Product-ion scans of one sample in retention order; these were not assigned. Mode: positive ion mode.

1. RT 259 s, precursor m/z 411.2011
up to 15%: [117.0386	131.0748	146.0359	148.0512	149.0629	178.0590	218.1179	235.1460	265.1560	395.2427	409.2235]
over 15%: [145.0318	147.0475	177.0578]

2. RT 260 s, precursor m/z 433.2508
up to 15%: [351.1859	363.2259]
over 15%: [361.2214	362.2255]

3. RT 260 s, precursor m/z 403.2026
up to 15%: [273.1680	332.1780	345.1895]
over 15%: [331.1751]

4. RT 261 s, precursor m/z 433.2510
over 15%: [361.2214	362.2250]

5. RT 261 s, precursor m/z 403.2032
up to 15%: [273.1693	345.1925	357.1592]
over 15%: [331.1746	332.1787]

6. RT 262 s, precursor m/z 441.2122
up to 15%: [117.0374	146.0350	149.0635	178.0611	265.1568]
over 15%: [145.0320	177.0578]

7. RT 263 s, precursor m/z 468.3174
up to 15%: [111.0783	157.0836	157.1371	180.1062	423.3026	424.3180	466.2969]
over 15%: [110.0755	156.0801	422.3029]

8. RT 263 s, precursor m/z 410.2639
up to 15%: [124.0501	145.0318	267.1610]
over 15%: [85.0330	123.0478	144.1067	147.0479	149.0639	163.0781	177.0587	221.1574	249.1505	250.1562	351.1801]

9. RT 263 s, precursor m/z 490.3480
over 15%: [85.0333	86.1014	116.0732	120.0851	144.1075	166.0887	185.1687	213.1623	233.1695	247.2092	265.2177	275.2037	279.1726	293.2141]

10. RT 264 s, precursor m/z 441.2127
up to 15%: [117.0374	146.0354	149.0627	178.0610	265.1574]
over 15%: [145.0321	177.0578]

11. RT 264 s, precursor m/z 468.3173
up to 15%: [111.0780	157.0825	180.1040	385.0387	423.3030	466.2912]
over 15%: [110.0753	156.0800	422.3017]

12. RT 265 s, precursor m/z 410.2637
over 15%: [85.0334	123.0477	144.1044	145.0316	147.0473	149.0641	177.0594	221.1553	249.1522	250.1574	369.0673	370.0713	387.0755	393.2238]

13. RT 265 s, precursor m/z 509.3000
up to 15%: [144.1058	177.1668	195.1781	241.1828	297.2082	325.2034	330.1752	348.1863	383.2929]
over 15%: [85.0332	126.0257	259.1928	384.2764	385.2791]

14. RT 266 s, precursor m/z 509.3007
up to 15%: [144.1056	177.1667	195.1772	241.1831	297.2091	325.2039	348.1862	383.2935]
over 15%: [85.0333	126.0261	259.1927	330.1750	384.2767	385.2807]

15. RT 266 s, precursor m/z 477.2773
up to 15%: [85.0330	109.1041	279.2337	351.1865	369.1981	399.1249	407.2525]
over 15%: [405.2474	406.2519]

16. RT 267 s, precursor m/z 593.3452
up to 15%: [345.1771	466.2349	467.2413	468.2498	469.2562]
over 15%: [343.1672	344.1733	591.3182]

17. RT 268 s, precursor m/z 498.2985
up to 15%: [126.0253	130.0685	145.1045	156.0803	159.1221	185.0787	208.0668	227.1445	319.2459	343.1629	463.2762]
over 15%: [184.0765	337.2555	462.2708]

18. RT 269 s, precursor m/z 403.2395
over 15%: [331.2111	332.2155]

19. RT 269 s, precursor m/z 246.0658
up to 15%: [129.0698	159.0324	160.0783	166.0665	182.0611	184.0764	194.0653	200.0585	204.0502	212.0721	229.0537	230.0507	246.0637]
over 15%: [228.0511]

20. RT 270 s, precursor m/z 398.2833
up to 15%: [72.0874	103.0804	119.0891	121.0702	132.0783	147.0863	175.0792	263.0806	361.2857	379.2494	395.2414	396.2443]
over 15%: [131.0737	331.2104]

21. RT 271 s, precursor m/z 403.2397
over 15%: [331.2111	332.2145]

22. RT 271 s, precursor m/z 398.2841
up to 15%: [103.0804	132.0777	133.1035	273.1748	346.2814	379.2948	395.2397	396.2399]
over 15%: [131.0741	331.2107]

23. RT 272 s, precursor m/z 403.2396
over 15%: [331.2113	332.2148]

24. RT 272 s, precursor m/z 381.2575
up to 15%: [105.0401	105.0748	119.0912	132.0785	147.1199	159.1194	185.1345	213.1307	231.1434	379.2042	379.2446	381.2599]
over 15%: [103.0792	131.0746]

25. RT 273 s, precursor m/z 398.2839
up to 15%: [103.0794	132.0776	273.1729	395.2412]
over 15%: [131.0743	331.2111]

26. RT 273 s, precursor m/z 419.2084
up to 15%: [231.0936	287.1186	295.1462	346.1899]
over 15%: [191.0611	209.0735	249.1040	273.1711	289.1340	307.1444	345.1907	347.1766	348.1826	417.2107]

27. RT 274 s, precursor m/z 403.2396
over 15%: [331.2112	332.2140]

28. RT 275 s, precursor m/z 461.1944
over 15%: [120.0864	130.0557	137.0640	147.1203	228.0513	286.1838	304.1931	323.0966	364.1401	372.1530	373.1435	384.1519	459.2349	459.2761]

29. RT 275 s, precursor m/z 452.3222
up to 15%: [111.0768	133.0339	145.1037	159.1200	253.1974	333.1807	407.3103	449.2651]
over 15%: [110.0754	137.0634	156.0810	404.2937	406.3073	450.2974]

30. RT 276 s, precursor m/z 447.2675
up to 15%: [110.0758	119.0902	124.0794	134.0314	136.0672	137.0624	140.1107	156.0807	159.1197	253.1977	351.1866	445.2644]
over 15%: [375.2378	376.2401]

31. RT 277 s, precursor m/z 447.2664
up to 15%: [124.0807	134.0323	140.1109	253.1975]
over 15%: [375.2375	376.2409]

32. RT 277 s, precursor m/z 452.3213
up to 15%: [112.0929	137.0648	145.1042	271.2094	352.1876]
over 15%: [110.0761	156.0811	351.1845	377.2425	397.3105	406.3093	407.3144	449.2640	450.2962]

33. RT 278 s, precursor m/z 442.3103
up to 15%: [103.0805	111.0574	119.0893	124.0791	130.0911	135.1217	201.0590	253.1970	323.0980	439.1985]
over 15%: [131.0746	137.0637	375.2365	423.2832]

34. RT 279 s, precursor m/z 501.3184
up to 15%: [86.1016	99.1040	132.0839	218.1756	229.1579	274.1661	345.1442]
over 15%: [98.1009	116.0739	134.1002	217.1735	245.1677	246.1704	273.1626]

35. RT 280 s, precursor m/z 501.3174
up to 15%: [86.0995	218.1758	229.1591	274.1654	463.2686	498.3136]
over 15%: [98.1009	116.0748	132.0849	134.0997	217.1725	245.1673	246.1705	273.1620]

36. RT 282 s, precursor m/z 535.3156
up to 15%: [85.0332	121.1052	133.1053	137.1002	213.1657	231.1774	250.1909	374.2016]
over 15%: [126.0259	144.1057	249.1880	409.3073	410.2923	411.2950]

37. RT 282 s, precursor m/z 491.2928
up to 15%: [351.1875	367.1298	368.1343	369.1953	489.3196]
over 15%: [419.2631	420.2661]

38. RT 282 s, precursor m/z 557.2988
up to 15%: [144.1057	305.1879	374.2051	428.2101	499.2187	555.2512]
over 15%: [148.0076	192.1048	288.1960	373.2006	396.1837	432.2762	498.2134	554.2475]

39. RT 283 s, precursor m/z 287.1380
up to 15%: [93.0740	103.0436	107.0892	133.1018	147.1190	253.1141	254.0042]
over 15%: [85.0333	144.1062	162.1161	163.9722	181.9825	199.9929	218.0029]

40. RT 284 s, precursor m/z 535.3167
up to 15%: [121.1050	137.1006	147.1212	213.1671	231.1776	374.2013]
over 15%: [85.0335	126.0257	144.1059	249.1882	409.3099	410.2924	411.2966	463.2901]

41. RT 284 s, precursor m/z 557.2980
up to 15%: [144.1056	333.1830	428.2085	432.2753	499.2159	555.2477]
over 15%: [148.0075	192.1058	288.1959	305.1886	373.2001	396.1820	498.2155	554.2471]

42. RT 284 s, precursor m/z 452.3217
over 15%: [107.0895	109.1070	110.0763	133.1041	147.1207	156.0795	161.1375	349.1716	351.1857	367.1830	369.1951	406.3123	407.3091	449.2645]

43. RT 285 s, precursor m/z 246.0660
up to 15%: [130.0328]
over 15%: [130.0693	158.0636	159.0300	159.0703	160.0793	169.0555	183.0721	195.0696	202.0355	203.0432	204.0491	216.0505	228.0511]

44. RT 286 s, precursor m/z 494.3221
over 15%: [165.0588	245.1569	258.1874	287.1671	304.1928	312.1992	313.1921	330.2063	349.1711	376.2143	419.2638	420.2658	491.2835	492.2875]

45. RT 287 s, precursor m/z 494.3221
over 15%: [136.0795	165.0582	245.1569	258.1883	287.1660	304.1945	312.1989	313.1844	330.2085	331.2140	376.2128	419.2650	491.2848	492.2812]

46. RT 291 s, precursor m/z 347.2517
over 15%: [81.0758	95.0900	107.0900	109.1054	121.1053	133.1043	135.1203	145.1038	147.1198	247.2071	265.2181	275.2035	293.2141	294.2165]

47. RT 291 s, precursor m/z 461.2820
up to 15%: [391.2598]
over 15%: [389.2534	390.2568]

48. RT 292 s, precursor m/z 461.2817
over 15%: [389.2532	390.2570]

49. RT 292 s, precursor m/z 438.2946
up to 15%: [103.0805	124.0514	145.1083	149.0643	163.0791	250.1906]
over 15%: [85.0335	123.0480	131.0742	144.1053	249.1876	277.1826	278.1860	379.2137]

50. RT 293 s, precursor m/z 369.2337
over 15%: [107.0896	119.0891	133.1065	145.1039	147.1207	157.1038	159.1210	161.1347	171.1209	185.1346	199.1503	213.1690	313.2188	355.2660]

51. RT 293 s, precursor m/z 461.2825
over 15%: [389.2533	390.2568]

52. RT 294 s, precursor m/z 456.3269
up to 15%: [103.0796]
over 15%: [131.0744	389.2532]

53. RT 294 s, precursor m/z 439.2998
up to 15%: [132.0783	144.1062	163.0794	249.1880	278.1878	308.0687	351.0881	379.2130]
over 15%: [85.0331	103.0805	123.0481	131.0742	137.0632	277.1833]

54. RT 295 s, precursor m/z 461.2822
up to 15%: [391.2583]
over 15%: [389.2531	390.2567]

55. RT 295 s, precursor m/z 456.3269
up to 15%: [103.0796	351.1876	369.1959]
over 15%: [131.0743	389.2527]

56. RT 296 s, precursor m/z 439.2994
up to 15%: [151.0807	163.0778	177.0583	249.1870	379.2154	422.1587]
over 15%: [85.0337	103.0799	123.0483	131.0737	137.0629	277.1826	308.0709	351.0902]

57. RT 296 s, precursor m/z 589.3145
up to 15%: [333.1871	346.1934	348.2090	392.1982	405.2070	406.2142	422.2411	447.2178]
over 15%: [299.1417	421.2378	464.2196	465.2261	466.2346	467.2373]

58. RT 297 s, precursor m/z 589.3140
up to 15%: [343.1676	346.1930	348.2102	392.1982	406.2145	421.2379	422.2406	447.2171	468.2416]
over 15%: [299.1417	464.2200	465.2264	466.2357	467.2390]

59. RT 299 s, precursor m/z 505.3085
up to 15%: [355.2658	435.2875	503.3329]
over 15%: [433.2802	434.2816]

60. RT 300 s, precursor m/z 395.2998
over 15%: [147.0847	151.0790	161.0995	163.0789	175.0787	175.1153	227.1822	245.1924	255.1751	273.1872	330.2451	359.2708	360.2580	377.2825]

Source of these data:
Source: Mus musculus
Mass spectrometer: impact
Run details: extract: 50% methanol; health: Chagas disease (infected); treatment: Trypanosoma cruzi infection (CL+Luc); method: LC-MS C18 positive ESI, maXis Impact; material: feces; time: day 7 post-infection; infection phase: post; latitude and longitude as deposited: 32.84 N, 117.26 W
Keywords: Chagas, fecal, Trypanosoma cruzi
